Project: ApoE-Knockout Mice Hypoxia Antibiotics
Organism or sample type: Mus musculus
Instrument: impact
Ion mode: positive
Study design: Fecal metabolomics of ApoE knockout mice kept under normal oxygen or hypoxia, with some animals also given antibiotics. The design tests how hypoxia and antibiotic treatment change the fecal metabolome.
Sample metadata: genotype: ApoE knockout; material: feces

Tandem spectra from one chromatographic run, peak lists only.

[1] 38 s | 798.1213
strong (>30%): 160.0763
medium (5-30%): 132.0858 161.0786 177.1013 186.0782 242.1049 622.0322
weak (<5%): 131.0675 136.0424 144.0589 158.0473 159.0664 162.0822 268.1157 289.0836 336.1457 366.1363 368.1646 377.0827 396.1118 423.0826 429.1211 431.1358 434.1892 435.2065 461.0746 462.0886 472.2452 474.8077 489.0508 540.0149 596.0470 624.0460 627.0377 779.2511 795.3260

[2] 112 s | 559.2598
strong (>30%): 120.0799 143.1178 273.0629 316.1464 317.1453
medium (5-30%): 123.0944 129.0990 136.0766 166.0886 169.0988 171.0795 171.1121 185.1273 185.1678 186.0880 186.1234 187.1433 191.1172 192.1139 195.1098 197.1295 201.1258 202.0615 213.1256 213.1569 214.1190 215.1369 217.0828 228.1307 229.1161 239.0962 254.1504 272.1639 299.1265 334.1624 522.2631

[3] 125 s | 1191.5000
strong (>30%): 462.2668 480.2770 498.2878
medium (5-30%): 337.2514 463.2700 464.2683 478.2613 481.2802 482.2779 499.2907 500.2878 514.2821 516.2968 1013.5750 1014.5792 1031.5859 1032.5913 1111.5437
weak (<5%): 338.2554 460.2516 479.2625 496.2718 515.2827 517.3016 995.5628 996.5696 1011.5617 1015.5749 1029.5697 1030.5735 1033.5870 1093.5328 1094.5370 1112.5481 1113.5413 1191.5034

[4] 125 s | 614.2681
strong (>30%): 337.2518 462.2664
medium (5-30%): 126.0220 208.0636 227.1437 319.2410 338.2546 463.2694 464.2693 480.2747 481.2785 498.2859
weak (<5%): 145.1024 148.0036 159.1159 199.1486 201.1630 209.1329 211.1465 213.1635 225.1636 227.1790 228.1468 229.1588 241.1962 248.0974 295.2064 295.2419 320.2454 339.2585 352.1547 354.1710 368.1883 465.2663 482.2790 499.2928

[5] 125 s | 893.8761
strong (>30%): 462.2664 480.2760
medium (5-30%): 337.2513 338.2554 463.2692 464.2667 478.2614 481.2789 498.2859 499.2899
weak (<5%): 126.0212 159.1168 199.1482 208.0645 209.1327 213.1621 227.1435 227.1790 319.2422 320.2444 335.2361 352.1566 354.1685 460.2520 465.2676 479.2626 482.2764 496.2703 500.2853 516.2968 517.3008

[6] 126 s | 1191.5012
strong (>30%): 462.2669 463.2692 480.2773 498.2870
medium (5-30%): 337.2517 464.2671 481.2807 482.2790 499.2897 500.2885 516.2979 517.3019 1013.5778 1014.5766 1031.5889 1032.5925 1111.5414
weak (<5%): 126.0220 319.2383 338.2559 465.2677 478.2599 483.2780 501.2957 514.2842 518.2964 596.2547 995.5639 996.5667 1015.5778 1033.5884 1093.5281 1094.5319 1112.5492 1113.5438 1191.5007

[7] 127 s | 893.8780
strong (>30%): 462.2663 480.2760
medium (5-30%): 319.2401 337.2519 463.2701 464.2672 481.2792 498.2878 499.2884
weak (<5%): 126.0216 157.1024 159.1177 185.1306 208.0608 209.1338 213.1601 227.1428 241.1949 302.1389 338.2554 352.1583 354.1773 366.1653 368.1872 420.2247 460.2522 465.2675 478.2585 482.2771 483.2777 500.2927 516.2959 517.3022

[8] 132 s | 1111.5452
strong (>30%): 462.2665 480.2751 593.3316 594.3337
medium (5-30%): 337.2504 343.1654 344.1713 463.2710 468.2474 478.2599 481.2781 496.2719 498.2864 499.2906 514.2823 516.2911 591.3165 592.3190 595.3375
weak (<5%): 208.0653 338.2560 345.1735 464.2673 469.2554 470.2584 479.2625 482.2786 497.2715 500.2787 515.2815 517.3004 596.2463 596.3332 1030.5695 1031.5874 1032.5983

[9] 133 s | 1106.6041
strong (>30%): 591.3159 593.3320
medium (5-30%): 343.1645 344.1711 592.3191 594.3350 595.3406
weak (<5%): 462.2671 466.2311 467.2412 468.2491 469.2560 470.2614 480.2768 512.2651 596.3424

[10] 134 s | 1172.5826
strong (>30%): 591.3162 593.3320 594.3348
medium (5-30%): 343.1664 462.2668 464.2807 469.2551 480.2788 498.2855 592.3185 595.3423
weak (<5%): 267.1760 303.1743 319.2406 337.2462 344.1184 344.1732 460.2554 463.2712 466.2361 467.2328 468.2477 470.2632 471.2656 478.2633 479.2677 481.2776 499.2866 516.3052 520.2985 592.2230 595.2292 596.3490 659.3199 997.5167 1013.5871

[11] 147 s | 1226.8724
strong (>30%): 355.2640 373.2745
medium (5-30%): 356.2670 374.2775 391.2844 817.5795
weak (<5%): 159.1170 337.2523 338.2555 343.2625 357.2687 375.2796 392.2874 409.2947 818.5822 819.5850

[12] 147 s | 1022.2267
strong (>30%): 355.2635 373.2741
medium (5-30%): 337.2518 356.2667 374.2766 391.2838
weak (<5%): 159.1176 161.1326 173.1319 193.1219 207.1384 273.1840 313.2157 319.2424 338.2574 343.2625 357.2685 371.2579 375.2796 392.2869 409.2938 817.5799 818.5825

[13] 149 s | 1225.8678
strong (>30%): 355.2640 373.2749
medium (5-30%): 356.2670 374.2775 391.2843
weak (<5%): 159.1168 337.2530 338.2559 357.2690 373.2369 375.2803 392.2867 817.5787 818.5833

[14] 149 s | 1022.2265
strong (>30%): 355.2643 373.2740 374.2756
medium (5-30%): 215.1840 261.1835 337.2516 356.2646 357.2648 391.2799 612.3453 817.5790
weak (<5%): 145.1033 159.1407 167.0750 191.1293 193.1609 197.1277 289.2123 299.1994 313.2186 319.2375 338.2589 343.2365 346.2803 371.2540 494.1422 504.3068 506.7828 575.3549 580.8839 594.3295 610.3166 611.3290 612.3087 615.2709 619.3391

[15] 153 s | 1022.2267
strong (>30%): 355.2637 373.2741 391.2843
medium (5-30%): 337.2525 356.2660 374.2769 392.2874
weak (<5%): 159.1169 319.2412 338.2562 343.2632 357.2694 375.2799 393.2899 817.5786 818.5820

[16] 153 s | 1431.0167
strong (>30%): 355.2631 373.2736 391.2841
medium (5-30%): 337.2511 356.2658 374.2766 392.2871 817.5794 818.5845
weak (<5%): 159.1173 338.2549 343.2639 353.2455 357.2690 371.2568 375.2783 389.2660 390.2721 393.2903 405.2602 407.2765 408.2830 409.2890 799.5716 819.5853 820.5858

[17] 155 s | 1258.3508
strong (>30%): 355.2640 373.2743 374.2767 391.2838
medium (5-30%): 337.2485 353.2487 356.2673 357.2749 375.2838 389.2679 392.2866 405.2616 407.2795 408.2818 409.2924 429.2549 783.5759 784.5781 817.5774
weak (<5%): 159.1181 161.1362 319.2460 329.2482 341.2398 371.2564 390.2732 393.2873 406.2647 410.2945 445.2520 465.3179 781.5542 785.5758 818.5805 881.5405 882.5461

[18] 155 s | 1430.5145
strong (>30%): 355.2624 373.2719 374.2780 391.2843
medium (5-30%): 337.2530 356.2669 357.2762 371.2550 389.2680 392.2882 393.2923 405.2606 406.2654 407.2776 408.2790 409.2923 410.2938 817.5774 818.5771
weak (<5%): 159.1164 181.1183 199.1487 204.0879 292.1007 343.2603 344.2617 353.2549 359.2559 375.2832 390.2700 430.2707 453.2902 455.3050 466.3622 815.5847 819.5957

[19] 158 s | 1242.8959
strong (>30%): 373.2752 426.3218
medium (5-30%): 355.2640 374.2778 391.2846 427.3242 817.5815 818.5834
weak (<5%): 356.2664 375.2801 392.2880 409.2939 428.3259 431.2764 799.5703 800.5743 819.5867 834.6042

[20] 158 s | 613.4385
strong (>30%): 355.2634 373.2729
medium (5-30%): 147.1171 180.1033 207.1410 245.1512 247.1683 337.2507 356.2679 357.2726 374.2758
weak (<5%): 107.0810 118.0629 121.1018 159.1179 161.1329 162.1355 171.1166 173.1304 175.1486 185.1329 199.1497 200.1524 211.1473 213.1643 227.1804 228.1742 231.1764 241.1948 248.1702 254.2001 261.1839 287.2014 319.2365 375.2749 391.2809

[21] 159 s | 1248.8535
strong (>30%): 355.2628 373.2736 374.2773 426.3220 427.3239 431.2768
medium (5-30%): 356.2657 357.2687 375.2795 391.2842 392.2869 428.3279 432.2798 433.2848 449.2863 817.5822 818.5844 819.5861 820.5907 839.5615 840.5649 841.5704
weak (<5%): 376.2807 393.2900 429.2589 429.3311 450.2919 632.4080 632.9149 633.4154 799.5714 800.5759 801.5742 835.6125 836.5995 855.5236

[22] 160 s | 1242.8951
strong (>30%): 355.2643 373.2748 426.3216 817.5814
medium (5-30%): 356.2672 374.2772 391.2842 427.3246 799.5715 818.5842 819.5869
weak (<5%): 337.2529 357.2669 375.2795 392.2882 409.2934 424.3047 428.3261 431.2766 632.4077 781.5594 800.5739 834.6066 835.6093 839.5615

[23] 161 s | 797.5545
strong (>30%): 355.2628 373.2729
medium (5-30%): 353.2471 356.2663 357.2751 371.2574 374.2755 389.2676
weak (<5%): 145.1013 159.1174 161.1314 175.1497 195.1392 207.1392 211.1479 213.1639 227.1439 227.1793 231.1752 241.1953 243.1746 245.1559 247.1684 249.1818 255.2118 259.1689 261.1848 273.1869 319.2397 335.2370 337.2527 354.2453 372.2590 375.2826 390.2704 391.2836

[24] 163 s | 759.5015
strong (>30%): 184.0731 355.2622 373.2721
medium (5-30%): 139.1161 180.0975 185.0837 223.0849 223.1309 227.1438 241.1954 245.1565 305.2123 307.2195 315.1997 315.2097 315.2204 333.2343 335.2234 337.2522 351.2112 353.2459 356.2682 374.2774 407.2799 424.3062 431.2773
weak (<5%): 105.0704 223.1668 293.2122 297.1602 300.1369 319.1891 323.2190 336.2228 353.1783 465.2808

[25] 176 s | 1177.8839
strong (>30%): 357.2775 358.2825 375.2873
medium (5-30%): 175.1490 184.0724 243.2070 339.2669 355.2647 359.2847 373.2781 393.3014
weak (<5%): 147.1232 183.1077 201.1039 215.1841 217.1899 229.1951 275.2762 277.0467 353.2417 358.2273 371.2640 374.2750 376.2860 394.1768 394.3034 425.1828 457.1879 473.1861 513.2591 622.0264 652.3575 683.3355 693.2775 709.1496 749.5748

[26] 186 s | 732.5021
strong (>30%): 318.3000
medium (5-30%): 184.0739 282.2794 300.2892 301.2909 319.3027
weak (<5%): 119.0874 149.1310 252.2676 264.2691 265.2546 270.2794 283.2832 300.2368 303.1693 320.3045 437.1946 438.1968

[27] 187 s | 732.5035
strong (>30%): 318.2995
medium (5-30%): 184.0741 282.2786 283.2822 300.2883 301.2907 319.3020
weak (<5%): 93.0675 104.1123 109.1004 110.0736 115.0592 119.0557 119.0838 120.0860 121.1051 146.9799 161.0961 165.1296 180.1057 185.0781 209.0972 234.1571 252.2696 256.2667 264.2697 277.2128 284.2907 320.3023 321.2054 327.2387 331.1813 337.2315 437.1940 439.3164 653.3186

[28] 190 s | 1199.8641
strong (>30%): 415.2813
medium (5-30%): 357.2770 416.2850 433.2925 807.5701 808.5715
weak (<5%): 358.2843 410.3257 413.2632 414.2733 417.2871 434.2936

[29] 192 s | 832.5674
strong (>30%): 299.2576 440.2747
medium (5-30%): 268.2633 300.2611 357.2780 379.2230 383.3324 401.3368 402.3429 422.2650 441.2779
weak (<5%): 107.0856 155.0111 173.0211 185.1286 196.0611 203.1756 204.1822 207.1838 215.1762 216.0635 257.2292 269.2692 301.2676 339.2696 340.2685 358.2795 365.3231 380.2268 403.3441 422.1898 423.2694 424.2686 437.1934 442.2858 457.2272

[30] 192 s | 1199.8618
strong (>30%): 415.2821
medium (5-30%): 416.2848 433.2921 434.2956 807.5714 808.5760
weak (<5%): 357.2783 417.2866 809.5760
